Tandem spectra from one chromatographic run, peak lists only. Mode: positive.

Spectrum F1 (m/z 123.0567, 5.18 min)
masses = { 78.0361,80.0505,81.0542,83.0620,84.0441,94.0652,95.0607,96.0460,105.0461,105.0715,106.0310,108.9476,123.0569 };
heights = { 60,418,21,69,17,17,19,248,26,18,15,20,999 };

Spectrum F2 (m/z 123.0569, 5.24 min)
masses = { 78.0352,80.0512,81.0531,82.0673,83.0620,96.0457,105.0479,106.0285,106.0757,107.0725,123.0566 };
heights = { 85,832,21,22,100,208,26,28,18,32,999 };

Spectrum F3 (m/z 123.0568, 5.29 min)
masses = { 78.0336,79.0440,80.0511,81.0513,83.0630,84.0446,96.0471,123.0569 };
heights = { 60,15,689,53,104,20,153,999 };

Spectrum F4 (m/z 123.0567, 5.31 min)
masses = { 78.0354,79.0381,79.0549,80.0512,81.0557,83.0609,84.0604,94.0687,95.0492,96.0467,97.0516,103.9572,106.0313,107.0613,108.0652,123.0571 };
heights = { 35,13,28,541,16,99,23,18,25,310,24,16,18,68,12,999 };

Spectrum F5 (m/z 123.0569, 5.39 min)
masses = { 78.0358,80.0509,82.0651,83.0633,94.0712,95.0608,96.0459,100.9517,101.9475,107.0660,108.9456,109.0488,123.0572 };
heights = { 131,530,35,49,19,19,189,17,14,46,21,21,999 };

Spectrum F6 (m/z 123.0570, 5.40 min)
masses = { 78.0360,80.0515,81.0533,82.0705,83.0641,84.0605,91.0496,96.0464,105.0448,107.0614,123.0569 };
heights = { 108,807,41,25,151,17,25,221,27,24,999 };

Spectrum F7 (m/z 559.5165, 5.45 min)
masses = { 123.0598,127.9565,158.9917,220.0706,228.9981,232.0355,247.0139,250.9372,330.0812,457.2820,475.9506,515.2997,517.3568,517.3873,518.3900,527.3463,535.8846,557.3792,559.5146 };
heights = { 38,40,58,69,43,38,63,49,48,41,38,48,25,25,45,48,34,29,999 };

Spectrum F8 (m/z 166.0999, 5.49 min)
masses = { 74.9396,83.0616,84.0483,84.0671,95.0513,122.0690,123.0914,124.0884,125.0873,125.1071,147.0942,148.0908,149.0726,149.0935,166.0980 };
heights = { 59,291,85,103,85,73,129,999,65,109,82,82,106,106,82 };

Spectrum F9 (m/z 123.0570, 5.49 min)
masses = { 78.0360,80.0507,81.0536,83.0614,96.0460,97.0528,106.0313,108.0465,111.0389,123.0569 };
heights = { 84,695,46,65,193,20,14,29,23,999 };

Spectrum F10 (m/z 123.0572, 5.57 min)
masses = { 78.0370,79.9719,80.0510,83.0622,84.0472,95.0609,96.0477,100.9496,104.0587,106.0261,107.0611,123.0568 };
heights = { 60,15,534,150,15,34,130,25,23,11,18,999 };

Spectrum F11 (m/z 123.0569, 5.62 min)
masses = { 78.0345,79.0546,80.0507,81.0543,81.0713,83.0637,96.0463,96.0880,97.0422,106.0306,107.0655,108.9479,123.0568 };
heights = { 67,26,650,83,25,100,356,26,33,52,44,20,999 };

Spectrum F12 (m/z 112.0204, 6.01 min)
masses = { 74.9397,84.9456,88.0086,96.0093,96.0692,97.0111,98.0113,99.0087,100.0171,102.9544,104.9408,105.8883,106.0175,107.0106,109.0136 };
heights = { 54,56,158,71,88,999,190,151,110,45,60,56,746,188,82 };

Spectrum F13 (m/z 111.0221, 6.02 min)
masses = { 83.0630,88.0071,97.0110,98.0097,104.9545,106.0154,107.0153 };
heights = { 71,330,999,85,52,821,90 };

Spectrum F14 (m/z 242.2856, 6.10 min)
masses = { 92.9475,95.0261,111.0244,113.0178,114.0905,115.0133,119.0278,120.0300,129.0488,133.0307,145.0464,147.0352,157.0000,203.8994,214.1754,228.8984,242.2836 };
heights = { 70,79,35,252,105,91,73,76,331,105,164,70,123,44,97,108,999 };

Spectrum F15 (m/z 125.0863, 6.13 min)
masses = { 80.0539,81.0533,83.0606,84.0494,84.0666,92.9468,97.0507,107.0578,109.0422,115.9617,116.9691,119.9598 };
heights = { 237,152,999,231,181,322,231,361,214,175,265,124 };

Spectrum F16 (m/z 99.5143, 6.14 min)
masses = { 84.9454,86.0022,88.0059,95.9546,97.0118,98.0117 };
heights = { 63,136,140,66,999,489 };

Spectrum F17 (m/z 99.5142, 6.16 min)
masses = { 74.9381,89.9506,93.9588,97.0117 };
heights = { 145,115,128,999 };

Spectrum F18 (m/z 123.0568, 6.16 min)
masses = { 78.0343,80.0503,83.0625,92.9489,94.9458,96.0457,97.0475,98.9414,99.9974,101.9546,103.9783,106.0304,116.9718,121.0401,123.0560 };
heights = { 77,659,107,34,25,312,18,48,35,32,15,22,86,29,999 };

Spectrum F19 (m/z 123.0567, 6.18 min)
masses = { 78.0362,80.0508,80.9412,81.0585,83.0653,96.0461,98.9435,101.9481,106.0292,116.9608,116.9744,123.0570 };
heights = { 28,404,31,24,96,181,39,17,13,25,30,999 };

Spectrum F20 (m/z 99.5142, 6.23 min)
masses = { 74.9403,79.9998,88.0063,92.9508,93.9566,96.0108,97.0113,98.0057 };
heights = { 81,56,283,112,40,45,999,55 };

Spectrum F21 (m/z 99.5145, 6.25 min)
masses = { 76.9336,79.1080,88.0083,92.9489,93.9549,96.0086,97.0125,98.0100 };
heights = { 95,38,559,76,165,40,999,259 };

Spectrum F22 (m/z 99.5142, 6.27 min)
masses = { 74.9394,84.9501,90.9499,97.0102 };
heights = { 283,189,211,999 };

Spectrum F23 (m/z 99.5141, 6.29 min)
masses = { 74.9387,85.9420,89.0021,90.9534,94.9422,95.9533,97.0099,98.0113 };
heights = { 79,97,113,107,69,104,999,138 };

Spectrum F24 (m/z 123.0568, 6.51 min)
masses = { 78.0358,80.0515,83.0655,90.9484,95.0601,96.0454,97.0491,99.0100,99.9490,117.9585,123.0569 };
heights = { 97,601,12,23,28,150,22,15,28,46,999 };

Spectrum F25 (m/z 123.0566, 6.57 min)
masses = { 78.0353,80.0509,95.0615,96.0458,99.9502,106.0283,123.0560 };
heights = { 146,999,22,192,31,51,960 };

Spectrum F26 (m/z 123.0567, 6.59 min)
masses = { 78.0354,80.0512,96.0460,99.9521,106.0301,117.9595,123.0567 };
heights = { 122,862,208,20,25,33,999 };

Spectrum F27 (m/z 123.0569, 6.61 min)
masses = { 78.0348,80.0513,81.0547,90.9493,96.0457,99.9475,123.0572 };
heights = { 137,941,41,23,231,24,999 };

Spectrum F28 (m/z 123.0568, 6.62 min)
masses = { 78.0364,80.0513,96.0461,99.9506,106.0296,123.0568 };
heights = { 82,874,188,20,32,999 };

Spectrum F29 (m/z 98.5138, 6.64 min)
masses = { 82.9425,84.0038,85.1064,86.0102,87.0041,88.0054,90.9495,91.9502,93.0072,95.0138,96.0113 };
heights = { 105,116,39,113,523,118,245,47,94,116,999 };

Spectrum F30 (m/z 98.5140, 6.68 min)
masses = { 76.0175,77.0007,84.0060,85.0031,87.0066,87.0406,88.0227,89.9512,90.9487,91.9558,93.0063,96.0110,97.0099 };
heights = { 59,71,161,90,720,77,73,67,372,53,146,999,146 };

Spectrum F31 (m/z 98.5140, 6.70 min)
masses = { 77.9985,84.0068,87.0069,89.9513,90.9485,92.0002,95.0139,96.0117,96.8892 };
heights = { 147,334,999,73,739,43,119,888,65 };

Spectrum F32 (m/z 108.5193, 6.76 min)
masses = { 85.9470,86.0108,87.0064,90.9501,93.0591,95.0118,96.0124,99.9514 };
heights = { 63,125,999,152,72,334,438,191 };

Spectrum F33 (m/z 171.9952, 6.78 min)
masses = { 84.9598,89.9061,89.9431,90.9080,90.9515,92.9037,100.0302,106.9640,107.9528,107.9755,108.9637,109.9559,110.9650,113.9659,115.9557,116.9604,121.9698,122.0159,124.0372,125.9636,128.9833,132.9780,148.9788,149.9802,150.0136,151.9396,162.0202,164.9188 };
heights = { 106,106,121,91,227,91,178,125,114,117,121,136,136,132,91,148,102,121,102,450,106,102,999,151,140,91,129,102 };

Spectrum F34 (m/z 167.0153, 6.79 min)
masses = { 84.9617,89.9678,102.9729,103.0513,103.9597,108.9586,124.0881,125.9903,128.9489,129.9490,142.9676,143.9963,160.9696 };
heights = { 999,34,343,58,74,55,64,31,121,53,53,42,55 };

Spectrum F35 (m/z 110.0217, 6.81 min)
masses = { 78.0008,87.0061,90.9480,95.0142,96.0110,97.0119,99.9491,105.0167,106.0159 };
heights = { 69,735,77,41,999,25,114,49,86 };

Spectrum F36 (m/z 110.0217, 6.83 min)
masses = { 77.9988,84.0067,87.0062,88.0051,88.9523,90.9483,95.0126,96.0111,99.9488,105.0165,106.0154,107.0192 };
heights = { 31,73,919,30,21,84,30,999,62,218,25,29 };

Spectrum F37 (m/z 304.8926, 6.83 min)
masses = { 84.9627,90.9493,100.9492,120.9833,132.1399,180.8866,181.8963,195.8740,197.8922,198.9005,199.8701,208.8853,209.8935,213.8850,215.9006,224.9115,226.9078,227.8948,229.9016,240.8898,253.8818,278.8799,279.8772,280.8661,286.8339,294.7614,302.9608,303.1424 };
heights = { 240,144,173,217,129,428,159,236,365,999,184,262,225,649,793,129,221,192,129,133,638,181,166,262,144,140,192,133 };

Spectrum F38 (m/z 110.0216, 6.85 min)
masses = { 86.0092,87.0057,88.9550,90.9489,95.0122,96.0113,97.0130,99.9494,100.9473,105.0157,106.0163 };
heights = { 41,996,25,106,24,999,94,72,29,158,40 };

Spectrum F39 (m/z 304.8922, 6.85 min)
masses = { 90.9484,105.0420,111.8730,113.9651,115.0578,163.8819,167.9039,171.8653,180.8887,181.8969,190.8722,191.8847,195.8798,197.9067,198.8993,208.8838,213.8836,215.8993,216.9024,218.8787,223.8732,226.8940,231.8900,231.9153,236.8902,240.8805,253.8814,290.8615 };
heights = { 212,208,328,265,188,251,222,314,536,517,217,280,241,256,941,333,999,338,222,208,198,483,357,261,367,193,362,270 };

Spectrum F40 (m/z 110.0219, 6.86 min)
masses = { 78.0018,84.0048,86.0075,86.0167,87.0065,88.0041,90.9506,95.0130,96.0110,97.0111,99.9505,105.0159,106.0182 };
heights = { 52,54,20,24,999,30,142,29,962,81,102,251,44 };

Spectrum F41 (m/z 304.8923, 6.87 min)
masses = { 108.9599,123.0944,131.0378,131.9743,132.9643,142.9550,146.8864,151.9803,163.8887,179.8828,180.8869,180.9743,189.8761,193.8844,195.8816,196.8752,197.8894,198.9002,201.8717,213.8855,215.8947,226.8920,230.8929,236.8768,238.8979,240.0222,252.8915,253.8833 };
heights = { 268,185,245,171,194,176,171,176,629,236,537,194,245,180,194,231,296,587,227,999,222,213,259,208,176,176,227,365 };

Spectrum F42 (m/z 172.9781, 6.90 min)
masses = { 89.9082,89.9425,90.9064,90.9486,90.9787,91.0548,102.9470,104.0062,105.9688,107.9517,108.9181,108.9571,108.9863,110.9139,111.9642,113.0262,113.9651,116.9711,122.0212,125.9626,129.9810,143.9725,148.9812,149.9433,150.0152,151.9656,167.9493,168.9197 };
heights = { 139,196,322,473,122,122,135,130,135,791,477,432,196,139,126,208,318,130,681,999,159,135,400,400,224,216,139,130 };

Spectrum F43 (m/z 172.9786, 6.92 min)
masses = { 74.9574,80.9967,84.9613,89.9432,90.9053,90.9486,96.9427,97.0114,99.0052,104.9882,107.9486,108.9113,109.9766,113.9425,113.9651,117.0167,122.0196,125.9629,126.9276,131.9294,131.9741,132.9615,143.0892,145.0081,148.9803,149.9435,150.0189,150.9780 };
heights = { 113,118,310,207,325,468,143,138,143,157,157,192,217,148,148,172,428,999,207,162,153,236,167,138,477,330,148,138 };

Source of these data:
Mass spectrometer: maXis
Run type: pooled QC
Study: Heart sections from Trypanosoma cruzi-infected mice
